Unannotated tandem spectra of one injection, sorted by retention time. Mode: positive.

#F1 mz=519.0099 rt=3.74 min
mz	intensity
450.4656	100
138.0933	97
517.2123	97
430.9022	94
128.0822	90
339.9664	90
150.9729	89
292.9190	82
349.0045	82
321.8820	81
368.4533	81
404.4942	81
453.9964	79
241.9040	77
281.1023	77
309.9684	76
321.9426	76
451.4899	76
243.1147	74
460.3013	74
118.9873	73
365.8334	73
240.2338	71
477.0635	71
335.9053	68
354.8610	68
361.0846	68
280.8590	66
336.8608	66
378.9367	66
451.9481	66
452.0073	66
232.9395	65
238.9565	65
472.8340	65
227.9296	63

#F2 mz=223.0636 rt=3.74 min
mz	intensity
190.9951	100
134.9407	89
191.9927	89
192.9997	88
207.0305	88
116.9305	83
194.9974	65
179.0302	63
137.0578	58
175.1169	54
167.9246	52
211.0105	52
178.9850	49
119.0155	48
165.9310	48
181.9205	47
197.1153	46
209.0272	46
114.9169	45
100.9834	41
164.9796	40
162.9656	39
103.9481	38
196.9757	38
192.0258	37
210.0164	37
180.9803	36
185.0502	35
174.9849	34
190.0333	34
115.9766	33
165.9772	30
209.0067	30
209.0220	30
210.1172	22
208.0356	8

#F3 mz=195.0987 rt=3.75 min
mz	intensity
174.9732	100
188.9740	79
192.9748	48
156.9641	46
146.9320	45
106.9659	43
152.9544	43
138.9496	37
173.0652	37
131.0813	36
116.9293	35
160.9387	35
170.9580	35
110.9801	34
176.9821	34
195.0965	34
179.9626	33
175.9309	32
118.0522	30
137.0485	30
114.8551	28
148.9952	27
120.9496	24

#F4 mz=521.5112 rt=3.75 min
mz	intensity
482.0187	100
453.9348	97
259.0846	89
320.9302	89
362.9563	88
257.0084	85
309.8914	85
175.9995	83
248.9219	83
113.0255	82
133.0808	78
404.4938	78
143.0724	77
393.1612	77
215.1216	74
330.9709	74
454.9262	72
177.1091	71
232.9304	71
247.9441	71
172.0179	69
166.9392	68
256.9605	68
395.9180	68
406.8572	68
424.4790	68
304.9234	66
453.4966	66
460.4890	66
492.4692	66
507.9495	66
169.0835	65
268.9318	65
339.6585	65
518.2595	65
170.9945	63

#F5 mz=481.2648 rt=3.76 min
mz	intensity
481.2607	100
221.0176	12
434.0450	11
213.1198	10
145.0628	9
98.0576	8
294.2102	8
241.9350	8
399.4472	7
245.1497	7
294.9030	7
364.1280	7
428.3428	7
359.9169	7
415.1776	7
187.0328	7
199.0856	7
297.1370	7
449.1583	7
380.8281	7
464.0332	7
479.6686	7
232.1300	6
339.2299	6
237.9678	6
339.1127	6
468.2964	6
403.2595	6
402.8802	6
311.1774	6
392.9483	6
213.0849	6
313.1624	6
243.0900	6
309.1707	6
461.3557	6

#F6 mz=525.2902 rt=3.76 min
mz	intensity
525.2865	100
158.9771	10
175.9863	10
390.8738	10
209.0924	10
494.8019	10
501.7973	9
396.8286	9
165.0920	9
227.0892	9
430.3081	9
285.1071	9
243.0962	8
319.7735	8
163.0265	8
185.9439	8
390.2451	8
403.1557	8
419.1740	8
376.8147	8
416.1709	8
434.7702	8
149.9433	7
302.1520	7
365.1454	7
368.6762	7
522.4643	7
186.1148	7
393.2716	7
450.2715	7
436.0772	7
487.9523	7
372.0322	7
383.1404	7
496.7190	7
223.9896	6

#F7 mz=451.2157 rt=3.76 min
mz	intensity
451.2137	100
235.9323	32
296.7532	31
284.8016	30
194.9965	29
354.3517	28
390.7323	28
140.0842	27
255.1088	27
282.1067	27
360.8040	27
142.1226	26
387.9584	25
433.9000	25
335.8835	25
321.1083	24
207.8837	24
372.2738	24
179.1074	23
194.0841	23
310.9179	23
142.0065	23
393.2008	23
394.8505	23
328.8513	22
347.1607	22
222.1157	21
366.8687	21
349.0640	20
359.2382	20
363.9153	20
288.1436	20
396.8722	19
257.1805	19
321.0656	19
351.1251	19

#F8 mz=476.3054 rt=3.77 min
mz	intensity
298.1628	100
133.0831	85
463.6906	85
405.1584	77
322.3352	76
198.0127	73
369.1497	73
125.0512	71
457.6985	71
233.1551	70
302.9371	70
318.7006	68
158.0609	67
175.0777	67
104.0515	65
194.0564	65
443.9102	65
194.9743	62
263.0750	62
314.3705	62
136.0726	61
186.9414	58
435.2015	58
370.9322	56
119.0437	55
202.1045	55
222.0861	55
436.2143	55
474.2144	53
178.9903	52
218.9944	52
391.8258	52
183.9861	50
294.9201	50
141.0650	48
321.0798	48

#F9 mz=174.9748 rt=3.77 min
mz	intensity
174.9715	100
156.9612	69
111.9184	35
116.9787	35
114.9979	34
92.1041	33
156.8781	32
158.9195	32
160.0746	31
164.9822	31
134.9403	30
139.9501	30
138.9498	29
116.9293	26
140.9586	26
133.9746	25
158.1059	25
96.9385	24
136.0494	22
131.1405	21
120.9933	19
120.9408	17
172.9580	14
121.9664	12

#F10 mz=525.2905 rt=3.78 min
mz	intensity
525.2864	100
136.0540	14
379.3473	14
400.7399	13
433.2128	13
490.7675	13
397.9901	12
276.0743	12
369.8607	12
339.9848	12
327.1943	11
297.0788	11
315.1572	11
299.2350	11
404.4984	11
327.8961	10
368.8519	10
143.0795	10
360.9665	10
496.9629	10
255.9035	9
430.9023	9
453.9116	9
285.0803	9
472.8514	9
146.9827	9
299.9337	9
351.1438	9
256.1198	8
452.9549	8
257.9050	8
399.2367	8
438.2475	8
216.0413	8
237.8911	8
366.1454	8

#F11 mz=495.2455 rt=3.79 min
mz	intensity
495.2407	100
419.1863	37
493.2507	36
437.2307	33
487.7152	29
182.1378	27
242.1144	27
295.2275	27
317.0557	24
284.1711	24
178.0260	22
246.0566	22
115.0363	21
191.2056	21
271.8845	21
287.1723	21
202.1187	21
347.7205	21
373.1706	21
328.0977	20
288.0694	20
236.1004	20
388.8480	20
242.0928	19
356.9054	19
376.0124	18
260.9539	18
301.9067	18
184.0265	17
363.1609	17
437.3114	17
239.0149	16
322.9961	16
435.2307	16
233.0914	15
269.1113	15

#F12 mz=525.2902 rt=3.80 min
mz	intensity
525.2869	100
150.9750	11
116.0687	7
450.8624	7
154.0839	6
431.9968	6
217.1770	6
464.3203	6
127.0850	6
201.0205	6
247.9347	6
239.0395	6
251.9049	6
185.0746	5
203.0838	5
212.9079	5
156.0722	5
259.8885	5
375.0798	5
450.6978	5
321.9319	5
416.8567	5
126.0426	5
151.0067	5
351.1288	5
406.8011	5
418.2463	5
432.3440	5
292.8986	4
489.9353	4
227.0563	4
245.9724	4
282.8586	4
302.1658	4
335.0641	4
346.7200	4

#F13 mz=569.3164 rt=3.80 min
mz	intensity
569.3109	100
231.1373	22
271.1669	21
402.4652	19
290.0639	17
256.9669	15
254.1759	14
143.1342	13
441.5379	13
486.7978	13
148.0065	12
199.1389	12
141.0603	12
386.9681	12
433.1879	12
125.0201	12
136.0818	12
312.8809	12
440.8071	12
154.9316	11
285.1104	11
472.2030	11
454.8442	11
474.8771	11
152.9383	11
382.0863	10
403.4472	10
559.2693	10
385.1748	10
474.9291	10
411.1641	10
460.7665	10
113.0382	10
309.0589	10
566.3087	10
420.1638	9

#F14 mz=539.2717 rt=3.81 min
mz	intensity
481.2704	100
368.8900	67
363.8471	65
523.2799	65
288.9441	64
301.8963	64
451.4893	62
529.5878	62
404.4783	61
199.0743	60
168.9801	56
442.4451	56
347.1607	54
524.2748	54
265.1107	49
393.2085	48
483.1370	48
74.8953	47
169.0112	47
292.1946	47
306.9267	47
251.0693	46
454.9342	46
415.1209	45
442.3364	45
464.2774	45
263.9529	44
373.1798	44
453.9541	44
305.2256	43
352.8486	43
358.8615	43
292.9088	42
308.9400	42
498.4977	42
207.0731	40

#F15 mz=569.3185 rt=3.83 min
mz	intensity
569.3127	100
400.2939	9
163.1000	8
445.1719	8
507.4833	8
350.8865	8
379.8196	8
411.1236	8
140.1195	8
138.1236	7
242.0864	7
400.4769	7
273.9341	7
141.1003	7
250.1028	7
504.9779	7
86.1007	6
173.1306	6
565.9805	6
154.9167	6
312.9616	6
386.4635	6
292.9529	6
382.2650	6
424.8434	6
329.0518	6
513.5711	6
207.1474	6
438.8843	6
406.1033	5
110.0728	5
229.9307	5
503.2368	5
120.0873	5
261.0951	5
150.1794	5

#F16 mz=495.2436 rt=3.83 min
mz	intensity
495.2396	100
437.2319	48
289.1366	40
385.0224	33
361.0342	32
461.8809	31
396.8204	30
236.0727	30
361.1362	29
438.2555	29
459.1713	29
129.0245	28
312.1636	28
201.1332	28
379.1534	27
434.2311	27
477.2370	27
116.0600	25
330.8622	25
186.0198	25
222.9639	25
245.8662	24
420.1718	24
221.0382	22
233.0730	22
308.8979	22
327.1797	22
341.2267	22
452.1424	22
149.0509	22
189.0313	22
367.3294	22
479.3243	22
359.8752	21
174.9852	20
212.0151	20

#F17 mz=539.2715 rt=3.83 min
mz	intensity
523.2793	100
395.4788	77
539.2643	76
386.4726	70
481.2589	67
250.9147	59
280.2926	59
145.1059	55
454.4793	55
384.9053	53
321.9272	52
489.9614	52
451.4969	51
293.1026	50
216.0119	49
266.0406	49
150.9700	48
403.1993	48
482.2718	48
478.2496	46
129.9432	46
438.9468	46
95.0100	44
382.9767	43
277.0860	42
312.1039	42
341.9085	42
188.1111	41
404.9941	40
445.2642	40
454.9266	39
319.1443	39
351.8892	39
533.0755	39
324.9177	38

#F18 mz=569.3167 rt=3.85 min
mz	intensity
569.3101	100
151.0947	6
359.1063	6
350.8047	6
287.0880	5
407.7762	5
109.1424	5
396.9514	5
335.9345	5
447.7560	5
567.2250	5
111.0912	5
329.2332	5
384.1725	5
491.9575	5
507.6045	5
136.0401	5
269.0590	5
131.0836	4
140.0819	4
465.0446	4
536.1009	4
202.1045	4
324.1370	4
364.1657	4
559.9843	4
413.0937	4
480.3394	4
495.3505	4
156.9006	4
176.0390	4
361.9304	4
512.3824	4
553.6639	4
567.2911	4
94.0300	4

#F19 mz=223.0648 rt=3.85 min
mz	intensity
209.0124	100
190.9948	64
207.0332	60
174.9801	46
136.0424	37
198.9902	36
171.0127	36
209.0386	36
118.9960	35
104.9641	34
115.9573	34
152.9162	33
152.9622	33
180.9884	33
105.0701	32
178.9770	32
208.0328	32
180.0053	30
118.9331	30
170.9626	30
132.9983	29
148.0017	29
179.9596	29
134.9416	28
137.0019	28
153.0022	28
164.9796	28
166.9623	28
154.9514	28
156.9802	28
188.1330	28
148.9175	27
154.9861	26
199.0294	26
44.9765	25
148.9685	25

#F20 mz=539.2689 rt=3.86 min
mz	intensity
539.2708	100
481.2672	70
321.9264	37
338.0187	34
485.8024	32
246.9682	32
168.9776	29
181.0659	29
151.9685	29
395.4832	28
447.8738	27
476.8767	27
155.9803	27
431.9471	27
283.1262	26
386.4676	26
432.4804	25
105.0721	24
480.2741	24
149.9651	24
509.2635	24
70.8776	23
337.9931	23
428.8779	23
150.9676	23
245.9316	23
261.1370	23
353.2596	23
366.9143	23
257.9656	22
405.9232	22
440.7486	22
382.9730	22
392.1761	22
523.1007	22
524.2520	22

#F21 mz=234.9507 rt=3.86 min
mz	intensity
200.9250	100
180.9268	50
200.9556	34
139.0462	29
46.0172	27
183.0325	25
183.9049	25
178.9105	24
216.9426	24
173.0548	23
188.1030	23
150.9798	23
198.7826	23
219.1827	23
195.9055	22
156.9778	22
198.9300	22
169.9275	21
199.9337	21
150.9114	21
98.9714	20
174.9906	20
191.9046	20
198.9060	20
129.0720	19
138.9545	19
208.9285	18
215.9302	18
217.9343	18
133.0235	17
134.9222	17
168.9259	17
123.8423	17
139.0108	17
110.9780	16
176.9028	15

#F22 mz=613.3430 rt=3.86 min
mz	intensity
613.3406	100
610.3091	35
253.1372	17
113.0572	16
410.3460	16
199.0743	15
315.8989	15
325.1545	15
329.2477	15
352.1020	15
435.3965	15
532.3231	15
169.0112	14
356.0306	14
411.0109	14
341.2325	14
536.3956	14
611.3224	13
454.9205	13
611.3658	13
247.1213	11
296.1233	11
447.3101	11
512.2789	11
152.9457	11
208.0987	11
369.8645	11
231.0678	11
309.0309	11
335.9673	11
462.8090	11
610.3436	11
361.1062	10
390.1390	10
552.2379	10
273.1252	10

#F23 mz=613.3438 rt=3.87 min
mz	intensity
613.3403	100
427.3432	16
504.8708	16
121.0480	15
318.1186	15
331.3218	14
484.9524	14
153.0612	14
203.0695	14
266.1185	14
104.0575	13
377.3436	13
498.0137	13
523.2825	13
554.1412	13
225.0770	13
265.0362	13
245.9286	13
370.2010	13
418.5024	13
476.9939	13
203.0979	13
455.2300	12
128.0215	12
569.3206	12
256.8936	12
297.0752	12
377.1196	12
406.2276	12
213.1110	12
201.0994	11
324.1655	11
399.3835	11
196.0753	11
237.1096	11
491.8163	11

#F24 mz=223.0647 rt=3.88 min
mz	intensity
209.0127	100
133.0126	49
149.0534	29
189.0231	28
192.9969	28
133.9792	27
178.9743	26
152.1156	25
158.9846	25
202.0338	24
149.9213	23
145.0484	22
184.9676	22
46.0482	21
126.9550	21
148.9878	20
162.9376	20
188.9739	20
192.0065	20
197.0175	20
109.1112	19
198.9368	19
138.9610	18
196.0642	18
196.9753	18
207.0444	18
170.9630	18
119.0480	17
174.9827	16
180.9830	16
133.9171	16
169.0344	15
158.0183	15
164.9515	15
151.0164	15
132.9088	14

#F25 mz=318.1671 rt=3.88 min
mz	intensity
271.9499	100
147.0308	95
239.0117	83
231.9027	81
259.1741	81
271.1701	79
299.2004	76
152.9481	73
250.9400	73
132.0574	70
183.0836	70
268.8991	70
159.9287	68
281.0822	65
314.9241	63
108.1392	62
268.9481	62
216.9452	60
233.0700	60
211.9370	59
166.8621	57
197.0510	57
230.9015	56
247.1025	56
236.9565	51
158.1133	49
274.9256	49
305.3749	46
277.0960	44
130.9925	40
229.0982	40
242.9287	33
274.8992	33
120.9233	25
305.1213	22
270.9736	14

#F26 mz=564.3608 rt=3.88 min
mz	intensity
507.4969	100
237.8634	98
503.2949	98
227.0544	97
458.0344	94
394.8583	92
421.6691	87
315.1147	81
339.1053	74
396.9196	74
378.9405	71
458.1706	71
238.0720	69
338.2161	69
393.8593	68
134.0874	66
487.2584	66
141.1122	65
436.7957	65
312.1075	63
483.1849	63
366.0654	61
442.5286	61
393.7843	60
410.8294	60
168.0741	58
273.0298	58
261.1401	56
396.8086	56
91.9134	55
384.9054	53
474.8250	53
519.0472	53
129.0652	50
372.0397	47
451.4958	47

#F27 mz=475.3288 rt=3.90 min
mz	intensity
332.9997	100
183.1212	98
281.0522	94
110.0687	91
473.3183	91
229.0350	89
336.8972	89
370.8364	87
449.7399	87
115.0000	85
375.1374	85
432.8650	85
382.1018	81
451.0396	81
199.0855	79
329.2007	79
301.3643	77
341.2361	75
382.3506	75
439.3053	75
157.0699	74
190.1566	74
215.1098	74
415.1613	72
262.2145	66
427.2733	66
377.8846	62
394.3448	62
233.0700	60
395.7636	60
133.0923	58
352.9232	57
434.8696	57
361.2270	55
395.2179	55
256.8872	53

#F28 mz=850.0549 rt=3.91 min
mz	intensity
808.0042	100
538.1008	33
245.9317	26
610.9920	26
326.9784	25
808.9857	25
181.0712	25
353.9625	24
478.1541	24
359.9395	23
299.9370	23
477.2588	23
809.0306	22
583.9794	22
676.9877	22
653.7283	20
821.4086	19
169.0628	19
522.2869	19
689.1379	19
222.9343	18
319.9263	18
431.9305	18
432.9518	18
256.0974	18
287.9984	18
471.9479	18
675.7260	18
847.4544	17
848.4608	17
663.9257	17
737.6684	17
173.9898	16
466.9589	16
657.9650	16
675.9747	16

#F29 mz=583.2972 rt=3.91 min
mz	intensity
583.2917	100
526.2844	22
525.2851	22
351.0542	17
323.3856	17
406.1034	17
407.3064	17
434.0241	17
457.2007	16
227.1101	16
361.1159	15
242.0895	15
255.0833	15
335.1913	15
389.4009	15
510.1163	15
516.9157	15
567.3113	14
193.0742	13
447.8527	13
522.1960	13
145.1155	13
344.1366	13
443.1312	13
508.2856	13
565.1909	12
328.1372	12
478.1715	12
371.0853	12
234.1245	11
257.1231	11
511.3251	11
581.3827	11
223.0145	10
444.2872	10
443.7928	10

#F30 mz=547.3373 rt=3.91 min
mz	intensity
115.9627	100
133.0936	75
103.0761	69
414.1935	58
177.1091	56
301.0676	56
207.0539	54
392.1800	54
449.0064	54
458.9626	54
115.0917	50
419.8296	48
453.9582	48
503.2726	48
152.8571	47
245.9317	47
103.0418	46
370.8736	45
161.1254	43
167.0805	43
379.2464	43
370.1474	42
408.6559	42
458.3196	42
143.0057	41
366.8609	40
393.8237	40
451.3944	40
155.9877	38
205.0835	38
241.9596	38
185.9439	37
129.0652	35
277.1688	35
416.7469	35
531.0162	35

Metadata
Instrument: maXis
Run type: blank
Project: ICBG Stuffs Upload
